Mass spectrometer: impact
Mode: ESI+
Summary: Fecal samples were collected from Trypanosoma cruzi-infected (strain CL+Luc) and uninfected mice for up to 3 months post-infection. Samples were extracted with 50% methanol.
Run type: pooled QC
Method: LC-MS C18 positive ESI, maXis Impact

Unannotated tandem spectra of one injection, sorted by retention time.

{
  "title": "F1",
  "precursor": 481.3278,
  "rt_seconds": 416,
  "peaks": [[95.091, 4], [104.111, 6], [137.138, 4], [147.120, 4], [149.099, 4], [165.095, 14], [181.033, 3], [184.076, 3], [187.039, 9], [224.096, 6], [317.245, 14], [318.252, 3], [341.208, 3], [355.221, 6], [437.133, 3], [445.770, 3], [479.288, 5], [481.328, 100]]
}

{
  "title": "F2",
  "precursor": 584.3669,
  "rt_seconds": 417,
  "peaks": [[103.080, 3], [117.096, 3], [131.074, 9], [133.091, 2], [189.117, 1], [230.115, 2], [242.287, 2], [259.141, 2], [327.181, 1], [369.350, 1], [519.332, 2], [548.355, 24], [548.858, 21], [549.358, 5], [549.866, 2], [581.362, 1], [582.437, 1], [584.365, 100]]
}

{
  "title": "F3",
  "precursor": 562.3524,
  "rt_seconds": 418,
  "peaks": [[117.096, 2], [131.074, 7], [135.121, 3], [146.065, 1], [201.100, 4], [223.130, 1], [230.121, 2], [367.337, 2], [385.219, 1], [491.318, 1], [526.342, 26], [526.779, 1], [526.843, 20], [527.349, 8], [559.371, 2], [562.353, 100]]
}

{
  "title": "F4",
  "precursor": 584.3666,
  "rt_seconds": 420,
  "peaks": [[103.078, 1], [117.094, 2], [131.075, 5], [133.088, 2], [201.101, 1], [548.357, 12], [548.858, 10], [549.359, 3], [549.850, 2], [584.366, 100]]
}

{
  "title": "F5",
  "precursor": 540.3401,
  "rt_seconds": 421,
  "peaks": [[95.089, 1], [103.080, 2], [117.098, 2], [131.074, 6], [175.139, 1], [194.114, 1], [201.099, 2], [230.121, 1], [242.288, 1], [361.188, 2], [469.286, 1], [504.333, 12], [504.830, 8], [505.334, 2], [511.336, 2], [540.343, 100]]
}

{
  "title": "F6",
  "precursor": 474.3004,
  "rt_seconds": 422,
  "peaks": [[95.091, 3], [109.104, 3], [131.077, 4], [149.100, 3], [159.122, 2], [161.138, 2], [165.093, 5], [246.032, 3], [259.141, 2], [430.300, 3], [438.217, 3], [438.290, 29], [438.794, 18], [439.295, 6], [471.346, 3], [474.300, 100]]
}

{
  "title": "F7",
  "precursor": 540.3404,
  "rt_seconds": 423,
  "peaks": [[103.044, 1], [117.094, 4], [121.105, 1], [131.073, 2], [233.178, 1], [255.157, 1], [419.229, 2], [504.327, 5], [504.826, 5], [505.330, 2], [511.337, 4], [540.340, 100]]
}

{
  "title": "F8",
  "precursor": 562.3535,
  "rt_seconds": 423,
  "peaks": [[99.086, 2], [117.097, 2], [131.076, 3], [347.172, 2], [526.339, 7], [526.844, 5], [533.346, 2], [533.847, 1], [559.340, 2], [562.353, 100]]
}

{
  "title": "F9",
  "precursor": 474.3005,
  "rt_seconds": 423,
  "peaks": [[103.080, 5], [131.073, 5], [139.028, 4], [165.094, 4], [174.093, 3], [181.085, 4], [194.108, 3], [201.099, 6], [270.035, 3], [438.291, 27], [438.788, 16], [439.294, 7], [474.301, 100]]
}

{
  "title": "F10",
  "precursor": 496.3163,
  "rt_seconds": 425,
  "peaks": [[131.074, 3], [155.015, 3], [447.260, 3], [451.271, 4], [460.306, 4], [460.803, 8], [461.311, 4], [467.812, 3], [496.314, 100]]
}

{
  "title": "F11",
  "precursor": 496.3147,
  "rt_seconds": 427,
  "peaks": [[117.094, 2], [155.014, 3], [429.290, 2], [447.260, 3], [460.297, 4], [460.807, 3], [467.316, 3], [479.354, 3], [496.313, 100]]
}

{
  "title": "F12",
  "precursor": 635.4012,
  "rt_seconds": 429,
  "peaks": [[131.075, 11], [230.122, 2], [321.216, 3], [335.193, 3], [337.207, 4], [339.227, 11], [340.225, 3], [353.199, 10], [355.215, 7], [357.233, 22], [358.236, 3], [371.217, 2], [375.242, 10], [376.241, 2], [599.388, 19], [599.894, 11], [600.393, 8], [635.401, 100]]
}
